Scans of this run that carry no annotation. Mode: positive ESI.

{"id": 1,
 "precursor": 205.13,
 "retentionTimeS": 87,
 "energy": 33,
 "productMz": [149.03, 169.16, 170.03, 186.08, 187.10, 188.05],
 "i": [65, 63, 155, 247, 657, 999]}

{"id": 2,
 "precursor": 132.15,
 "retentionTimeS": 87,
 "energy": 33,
 "productMz": [85.94, 131.95],
 "i": [999, 54]}

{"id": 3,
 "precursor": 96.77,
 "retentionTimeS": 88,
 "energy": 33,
 "productMz": [68.98, 96.84],
 "i": [3, 999]}

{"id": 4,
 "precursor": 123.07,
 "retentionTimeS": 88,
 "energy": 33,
 "productMz": [105.01, 123.02],
 "i": [12, 999]}

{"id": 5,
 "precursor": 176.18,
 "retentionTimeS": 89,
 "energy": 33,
 "productMz": [129.98, 158.11, 158.97],
 "i": [999, 31, 36]}

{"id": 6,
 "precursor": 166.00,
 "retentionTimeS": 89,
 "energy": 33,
 "productMz": [118.97, 120.02, 123.06, 133.00, 134.02, 135.02, 137.00, 147.07, 148.31, 149.09],
 "i": [44, 49, 37, 235, 80, 28, 26, 65, 142, 999]}

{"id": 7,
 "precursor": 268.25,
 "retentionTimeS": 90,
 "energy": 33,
 "productMz": [89.05, 136.02, 136.94, 149.98, 250.70],
 "i": [35, 999, 39, 26, 51]}

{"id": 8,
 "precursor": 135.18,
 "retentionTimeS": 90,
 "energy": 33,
 "productMz": [88.98, 134.97],
 "i": [999, 36]}

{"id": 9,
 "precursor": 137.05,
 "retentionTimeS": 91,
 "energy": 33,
 "productMz": [89.00, 89.92],
 "i": [240, 999]}

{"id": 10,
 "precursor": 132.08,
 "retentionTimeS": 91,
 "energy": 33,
 "productMz": [85.95, 132.07],
 "i": [999, 35]}

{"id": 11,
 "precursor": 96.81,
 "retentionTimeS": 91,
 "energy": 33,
 "productMz": [96.04, 96.91],
 "i": [131, 999]}

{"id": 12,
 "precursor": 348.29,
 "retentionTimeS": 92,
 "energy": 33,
 "productMz": [118.96, 135.88, 136.93, 151.96, 152.99, 268.19, 330.15, 331.15],
 "i": [38, 999, 43, 216, 226, 42, 300, 42]}

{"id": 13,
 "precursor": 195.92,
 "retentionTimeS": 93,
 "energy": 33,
 "productMz": [163.09, 163.87, 177.04, 177.95, 178.96, 181.73],
 "i": [159, 999, 68, 75, 39, 51]}

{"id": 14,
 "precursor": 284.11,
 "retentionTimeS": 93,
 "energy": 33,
 "productMz": [151.96],
 "i": [999]}

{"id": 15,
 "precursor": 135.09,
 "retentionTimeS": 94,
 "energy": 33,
 "productMz": [88.95, 135.02],
 "i": [999, 67]}

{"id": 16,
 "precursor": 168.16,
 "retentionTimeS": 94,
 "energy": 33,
 "productMz": [121.04, 121.99, 134.92, 138.83, 140.05, 149.02, 150.02, 150.97],
 "i": [53, 75, 73, 26, 30, 48, 120, 999]}

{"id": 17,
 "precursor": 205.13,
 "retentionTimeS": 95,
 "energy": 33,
 "productMz": [132.10, 148.98, 169.11, 170.15, 174.19, 186.16, 187.14, 188.06],
 "i": [22, 134, 82, 321, 24, 457, 999, 60]}

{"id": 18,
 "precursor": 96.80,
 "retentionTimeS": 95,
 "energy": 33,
 "productMz": [95.94, 97.02],
 "i": [491, 999]}

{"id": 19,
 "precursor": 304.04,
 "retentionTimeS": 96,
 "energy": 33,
 "productMz": [111.08, 199.21, 285.28, 286.30, 286.99],
 "i": [27, 252, 82, 223, 999]}

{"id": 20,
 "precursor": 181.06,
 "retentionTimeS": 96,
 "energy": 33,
 "productMz": [132.07, 133.03, 134.06, 135.08, 148.88, 160.95, 162.01, 163.02, 164.06],
 "i": [64, 710, 999, 245, 81, 29, 68, 420, 50]}

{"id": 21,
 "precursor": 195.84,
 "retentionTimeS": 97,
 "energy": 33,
 "productMz": [163.25, 163.98, 176.96, 178.04, 179.11, 181.69],
 "i": [243, 999, 52, 76, 36, 60]}

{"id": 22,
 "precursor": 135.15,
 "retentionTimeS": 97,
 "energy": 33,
 "productMz": [89.05, 135.01],
 "i": [999, 83]}

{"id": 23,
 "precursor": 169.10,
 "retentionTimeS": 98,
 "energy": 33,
 "productMz": [122.97, 141.15, 151.24, 151.94],
 "i": [271, 38, 61, 999]}

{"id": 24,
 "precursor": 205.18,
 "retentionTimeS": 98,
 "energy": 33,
 "productMz": [148.93, 157.94, 159.05, 160.01, 169.01, 170.07, 174.05, 186.00, 187.09, 187.93],
 "i": [117, 130, 22, 29, 89, 307, 35, 416, 999, 93]}

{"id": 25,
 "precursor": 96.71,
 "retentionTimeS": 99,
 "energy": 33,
 "productMz": [95.90, 97.01],
 "i": [519, 999]}

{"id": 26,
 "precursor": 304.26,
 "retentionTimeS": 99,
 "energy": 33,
 "productMz": [199.18, 285.38, 286.28, 286.89],
 "i": [159, 54, 85, 999]}

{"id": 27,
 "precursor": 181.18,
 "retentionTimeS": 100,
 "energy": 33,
 "productMz": [131.92, 132.93, 133.99, 134.98, 135.95, 148.90, 160.93, 161.98, 162.99, 164.00],
 "i": [58, 605, 999, 276, 22, 120, 20, 63, 369, 75]}

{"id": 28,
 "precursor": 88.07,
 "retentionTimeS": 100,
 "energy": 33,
 "productMz": [71.07, 87.90],
 "i": [10, 999]}

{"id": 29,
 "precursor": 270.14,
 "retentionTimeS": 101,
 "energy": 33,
 "productMz": [253.06],
 "i": [999]}

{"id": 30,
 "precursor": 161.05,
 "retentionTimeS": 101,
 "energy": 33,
 "productMz": [88.08, 106.00, 106.93, 129.00, 129.99, 131.98, 141.93, 142.98, 144.12, 161.02],
 "i": [719, 68, 259, 86, 75, 107, 92, 212, 999, 138]}

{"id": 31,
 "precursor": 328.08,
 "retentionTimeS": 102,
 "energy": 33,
 "productMz": [130.97, 149.01, 194.07, 195.11, 292.02, 292.74, 309.43, 310.76],
 "i": [193, 999, 47, 95, 41, 373, 28, 285]}

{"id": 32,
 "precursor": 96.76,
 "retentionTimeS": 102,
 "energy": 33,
 "productMz": [95.84, 96.86],
 "i": [407, 999]}

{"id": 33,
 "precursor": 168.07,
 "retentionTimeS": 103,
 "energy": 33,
 "productMz": [120.95, 121.92, 134.84, 140.07, 149.09, 150.07, 151.02],
 "i": [52, 33, 64, 21, 46, 68, 999]}

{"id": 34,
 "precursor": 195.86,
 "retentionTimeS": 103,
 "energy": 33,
 "productMz": [163.20, 164.06, 177.17, 178.11, 179.11, 181.66],
 "i": [140, 999, 54, 44, 23, 54]}

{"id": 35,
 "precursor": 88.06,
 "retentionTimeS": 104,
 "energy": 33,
 "productMz": [70.98, 87.90],
 "i": [6, 999]}

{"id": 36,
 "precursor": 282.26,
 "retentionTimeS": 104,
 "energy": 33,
 "productMz": [84.84, 136.01, 144.93, 162.81, 206.79, 211.00, 229.03, 245.88, 246.80, 264.20],
 "i": [71, 34, 27, 91, 27, 51, 999, 45, 383, 27]}

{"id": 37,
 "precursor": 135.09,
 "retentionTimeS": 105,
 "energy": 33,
 "productMz": [88.97, 106.99, 135.09],
 "i": [999, 22, 156]}

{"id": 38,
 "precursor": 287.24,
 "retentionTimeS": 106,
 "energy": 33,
 "productMz": [111.97, 129.11, 139.79, 146.91, 185.06, 199.10, 203.07, 224.87, 268.13, 269.10],
 "i": [177, 362, 903, 290, 136, 325, 150, 114, 999, 742]}

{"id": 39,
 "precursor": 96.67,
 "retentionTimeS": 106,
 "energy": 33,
 "productMz": [95.86, 96.94],
 "i": [464, 999]}

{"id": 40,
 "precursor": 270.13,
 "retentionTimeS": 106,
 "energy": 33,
 "productMz": [253.12],
 "i": [999]}

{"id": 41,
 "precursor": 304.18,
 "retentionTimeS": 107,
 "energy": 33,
 "productMz": [141.03, 185.14, 199.11, 285.31, 286.32, 286.94],
 "i": [65, 68, 193, 34, 130, 999]}

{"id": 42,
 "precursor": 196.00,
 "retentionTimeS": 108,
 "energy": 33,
 "productMz": [163.14, 163.83, 177.05, 178.01, 178.99, 181.85],
 "i": [140, 999, 54, 51, 38, 48]}

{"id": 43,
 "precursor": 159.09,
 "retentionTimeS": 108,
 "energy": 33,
 "productMz": [101.90, 118.05, 130.16, 131.02, 132.08, 140.04, 141.06, 142.01, 159.04],
 "i": [20, 6, 11, 146, 12, 22, 74, 11, 999]}

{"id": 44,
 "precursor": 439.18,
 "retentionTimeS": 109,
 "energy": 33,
 "productMz": [174.13, 220.14],
 "i": [106, 999]}

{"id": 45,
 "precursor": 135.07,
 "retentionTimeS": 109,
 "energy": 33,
 "productMz": [88.98, 106.86, 135.03],
 "i": [999, 24, 200]}

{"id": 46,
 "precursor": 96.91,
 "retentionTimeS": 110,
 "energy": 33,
 "productMz": [95.95, 96.89],
 "i": [480, 999]}

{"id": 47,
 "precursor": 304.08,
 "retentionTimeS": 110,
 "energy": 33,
 "productMz": [199.11, 285.46, 286.88],
 "i": [200, 37, 999]}

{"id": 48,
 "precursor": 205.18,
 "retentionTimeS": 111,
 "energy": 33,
 "productMz": [148.89, 169.06, 170.03, 174.09, 186.10, 187.09, 188.02],
 "i": [124, 83, 300, 47, 406, 999, 79]}

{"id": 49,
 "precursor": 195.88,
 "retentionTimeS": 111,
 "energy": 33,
 "productMz": [138.19, 163.15, 163.97, 177.12, 178.08, 179.13, 181.74],
 "i": [26, 137, 999, 53, 37, 34, 56]}

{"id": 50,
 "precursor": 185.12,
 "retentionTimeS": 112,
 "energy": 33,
 "productMz": [110.01, 133.86, 137.99, 138.93, 149.02, 152.99, 157.17, 166.19, 167.00, 168.04],
 "i": [87, 999, 30, 44, 37, 27, 43, 129, 311, 125]}

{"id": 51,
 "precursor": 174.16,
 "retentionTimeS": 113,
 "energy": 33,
 "productMz": [126.19, 127.01, 127.97, 156.09, 157.07],
 "i": [135, 572, 999, 44, 42]}

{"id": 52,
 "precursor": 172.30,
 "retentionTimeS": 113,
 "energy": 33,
 "productMz": [124.23, 125.20, 126.13, 127.08, 154.00, 155.06, 156.11],
 "i": [50, 323, 889, 999, 25, 50, 43]}

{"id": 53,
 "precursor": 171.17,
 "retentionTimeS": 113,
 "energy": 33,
 "productMz": [123.98, 125.00, 125.94, 154.06, 155.07],
 "i": [125, 678, 999, 49, 47]}

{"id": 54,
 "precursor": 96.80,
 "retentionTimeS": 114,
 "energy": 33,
 "productMz": [95.82, 96.88],
 "i": [384, 999]}

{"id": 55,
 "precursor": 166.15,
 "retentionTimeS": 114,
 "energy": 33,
 "productMz": [120.00, 149.06],
 "i": [999, 46]}

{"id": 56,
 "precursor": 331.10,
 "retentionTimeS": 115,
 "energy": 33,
 "productMz": [119.97, 166.06],
 "i": [93, 999]}

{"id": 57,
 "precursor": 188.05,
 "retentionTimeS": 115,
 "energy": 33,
 "productMz": [87.83, 140.21, 143.03, 152.02, 155.00, 155.95, 159.16, 169.09, 170.09, 171.10],
 "i": [85, 66, 88, 119, 816, 290, 142, 547, 981, 999]}

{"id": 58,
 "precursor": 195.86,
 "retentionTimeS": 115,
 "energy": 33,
 "productMz": [163.09, 163.93, 177.08, 178.02, 178.96, 181.58],
 "i": [163, 999, 70, 48, 31, 60]}

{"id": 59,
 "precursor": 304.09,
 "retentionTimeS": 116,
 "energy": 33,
 "productMz": [199.06, 286.26, 286.87],
 "i": [207, 166, 999]}

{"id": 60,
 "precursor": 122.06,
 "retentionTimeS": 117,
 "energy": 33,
 "productMz": [104.95, 121.98],
 "i": [999, 292]}

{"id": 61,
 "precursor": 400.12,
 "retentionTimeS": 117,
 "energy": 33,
 "productMz": [121.94, 149.05, 204.99, 279.10],
 "i": [999, 30, 25, 325]}

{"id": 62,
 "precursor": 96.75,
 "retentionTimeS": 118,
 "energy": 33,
 "productMz": [95.86, 96.85],
 "i": [355, 999]}

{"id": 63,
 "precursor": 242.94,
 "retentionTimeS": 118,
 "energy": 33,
 "productMz": [105.01, 121.88, 211.05, 224.17, 225.16],
 "i": [43, 999, 24, 20, 60]}

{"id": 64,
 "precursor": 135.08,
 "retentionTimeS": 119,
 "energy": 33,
 "productMz": [88.98, 106.75, 135.02],
 "i": [999, 38, 222]}

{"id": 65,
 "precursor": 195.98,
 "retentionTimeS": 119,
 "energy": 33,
 "productMz": [121.92, 163.27, 163.94, 177.08, 178.00, 179.11, 181.58],
 "i": [24, 200, 999, 51, 38, 39, 60]}

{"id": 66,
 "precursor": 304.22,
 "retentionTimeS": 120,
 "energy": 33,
 "productMz": [122.02, 199.06, 286.07, 286.79],
 "i": [22, 156, 63, 999]}

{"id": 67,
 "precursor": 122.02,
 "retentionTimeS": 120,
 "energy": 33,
 "productMz": [104.96, 122.03],
 "i": [999, 320]}

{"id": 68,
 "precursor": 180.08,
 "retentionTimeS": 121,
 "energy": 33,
 "productMz": [132.11, 133.06, 134.01, 135.08, 146.92, 147.99, 150.96, 161.04, 161.91, 162.94],
 "i": [157, 591, 559, 109, 28, 46, 38, 98, 123, 999]}

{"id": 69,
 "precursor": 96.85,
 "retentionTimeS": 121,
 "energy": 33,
 "productMz": [68.02, 68.94, 96.84],
 "i": [2, 7, 999]}

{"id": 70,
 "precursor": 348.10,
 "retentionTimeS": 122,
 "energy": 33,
 "productMz": [125.02, 169.01, 179.95, 313.21, 329.34, 330.75],
 "i": [26, 999, 107, 58, 431, 400]}

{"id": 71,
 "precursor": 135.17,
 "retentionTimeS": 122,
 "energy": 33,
 "productMz": [88.96, 106.87, 135.06],
 "i": [999, 36, 247]}

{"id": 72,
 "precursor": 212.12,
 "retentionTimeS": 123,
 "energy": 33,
 "productMz": [193.19, 194.28, 195.13],
 "i": [62, 111, 999]}

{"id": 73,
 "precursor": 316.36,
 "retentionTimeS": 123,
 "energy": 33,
 "productMz": [158.98, 176.20, 184.17, 216.04, 217.16, 260.08],
 "i": [35, 133, 31, 999, 96, 51]}

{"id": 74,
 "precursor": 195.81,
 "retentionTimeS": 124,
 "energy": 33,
 "productMz": [163.82, 177.09, 178.06, 178.94, 181.62],
 "i": [999, 36, 41, 23, 50]}

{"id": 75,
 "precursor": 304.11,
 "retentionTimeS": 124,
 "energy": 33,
 "productMz": [199.07, 286.05, 286.89],
 "i": [175, 168, 999]}

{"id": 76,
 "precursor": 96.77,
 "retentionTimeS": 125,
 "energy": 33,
 "productMz": [68.88, 96.83],
 "i": [4, 999]}

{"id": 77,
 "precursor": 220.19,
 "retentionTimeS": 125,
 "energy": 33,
 "productMz": [89.82, 115.96, 174.09, 183.99, 202.10, 203.18],
 "i": [324, 36, 38, 238, 999, 28]}

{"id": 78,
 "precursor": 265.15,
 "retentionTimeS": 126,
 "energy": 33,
 "productMz": [88.89, 114.02, 114.98, 152.04, 176.99, 206.15, 220.08, 238.75, 248.18, 249.33],
 "i": [43, 131, 88, 82, 623, 203, 52, 37, 999, 61]}

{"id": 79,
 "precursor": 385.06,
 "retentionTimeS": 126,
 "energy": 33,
 "productMz": [123.04, 184.08, 193.17, 202.16, 234.10, 234.80, 284.25, 302.37, 354.56, 367.18],
 "i": [351, 77, 303, 166, 999, 332, 390, 294, 311, 122]}

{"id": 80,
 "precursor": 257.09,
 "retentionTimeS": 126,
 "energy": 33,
 "productMz": [101.89, 123.05, 164.61, 173.19, 193.10, 193.78, 206.27, 223.84, 238.16, 239.17],
 "i": [47, 146, 80, 83, 999, 253, 33, 29, 57, 70]}

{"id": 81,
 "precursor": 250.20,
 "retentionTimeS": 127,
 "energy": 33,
 "productMz": [81.85, 83.85],
 "i": [24, 999]}

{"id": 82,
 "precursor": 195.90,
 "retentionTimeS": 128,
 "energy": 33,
 "productMz": [163.19, 163.94, 177.14, 178.09, 179.00, 181.64],
 "i": [151, 999, 57, 45, 27, 60]}

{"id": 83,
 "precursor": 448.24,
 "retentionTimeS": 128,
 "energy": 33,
 "productMz": [259.21, 260.31, 277.09, 284.14, 301.34, 302.25, 319.20, 406.23, 430.42, 431.36],
 "i": [999, 165, 109, 378, 788, 287, 355, 501, 616, 280]}

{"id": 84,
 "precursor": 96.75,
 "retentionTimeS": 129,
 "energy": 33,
 "productMz": [95.82, 96.96],
 "i": [625, 999]}

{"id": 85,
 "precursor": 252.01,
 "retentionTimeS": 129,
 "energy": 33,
 "productMz": [139.06, 202.08, 233.26, 235.06],
 "i": [32, 24, 33, 999]}

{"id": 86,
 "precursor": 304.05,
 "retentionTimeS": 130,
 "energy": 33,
 "productMz": [111.08, 199.09, 285.41, 286.20, 286.88],
 "i": [31, 219, 31, 97, 999]}

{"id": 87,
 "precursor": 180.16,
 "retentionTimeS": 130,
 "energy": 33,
 "productMz": [132.03, 133.02, 133.96, 135.00, 148.00, 161.10, 162.17, 163.06, 180.08],
 "i": [97, 614, 672, 128, 33, 72, 138, 999, 21]}

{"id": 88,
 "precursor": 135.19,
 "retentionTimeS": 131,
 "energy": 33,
 "productMz": [88.95, 106.89, 135.03],
 "i": [999, 30, 228]}

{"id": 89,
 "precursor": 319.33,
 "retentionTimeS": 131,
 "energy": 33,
 "productMz": [234.31, 259.05, 277.24, 278.31, 284.28, 285.31, 301.37, 302.20, 303.19],
 "i": [21, 24, 999, 154, 493, 76, 236, 371, 64]}

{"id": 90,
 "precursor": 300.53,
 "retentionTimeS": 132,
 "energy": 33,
 "productMz": [123.03, 143.14, 193.24, 202.13, 216.12, 230.29, 234.28, 250.30, 272.11, 272.81],
 "i": [46, 72, 999, 61, 87, 83, 130, 943, 119, 47]}

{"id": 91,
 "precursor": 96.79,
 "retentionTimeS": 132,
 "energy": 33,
 "productMz": [69.04, 97.01],
 "i": [6, 999]}

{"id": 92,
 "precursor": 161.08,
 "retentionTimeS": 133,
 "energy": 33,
 "productMz": [144.01],
 "i": [999]}

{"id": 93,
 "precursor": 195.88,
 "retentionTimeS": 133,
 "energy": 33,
 "productMz": [163.30, 163.93, 177.11, 178.00, 178.99, 181.69],
 "i": [255, 999, 62, 42, 29, 56]}

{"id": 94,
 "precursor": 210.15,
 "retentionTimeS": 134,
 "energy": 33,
 "productMz": [191.09, 192.14, 193.05],
 "i": [238, 999, 378]}

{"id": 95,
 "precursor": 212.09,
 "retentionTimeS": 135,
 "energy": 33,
 "productMz": [192.11, 193.12, 194.11, 195.16],
 "i": [285, 999, 588, 67]}

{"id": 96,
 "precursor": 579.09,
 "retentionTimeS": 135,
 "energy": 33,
 "productMz": [172.10, 174.01, 190.08, 192.14, 209.23, 210.11, 351.31, 351.98, 560.46, 561.26],
 "i": [133, 311, 910, 198, 119, 527, 101, 717, 309, 999]}

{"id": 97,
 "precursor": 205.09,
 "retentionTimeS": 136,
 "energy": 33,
 "productMz": [186.97, 188.01],
 "i": [24, 999]}

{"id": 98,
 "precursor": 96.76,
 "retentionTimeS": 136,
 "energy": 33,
 "productMz": [68.96, 96.90],
 "i": [12, 999]}

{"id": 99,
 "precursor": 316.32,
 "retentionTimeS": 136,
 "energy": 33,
 "productMz": [101.97, 103.06, 115.03, 122.94, 128.07, 132.94, 184.14, 255.05],
 "i": [999, 37, 32, 271, 44, 35, 82, 43]}

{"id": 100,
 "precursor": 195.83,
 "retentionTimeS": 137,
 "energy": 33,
 "productMz": [163.21, 163.98, 177.12, 178.07, 179.05, 181.62],
 "i": [157, 999, 42, 38, 25, 59]}

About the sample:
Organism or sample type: Nicotiana tabacum
This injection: material: leaf; method: LC-MS positive ion mode, Thermo LTQ; strain: White Burley
Data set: M-CMV infected Nicotiana tabacum
Repository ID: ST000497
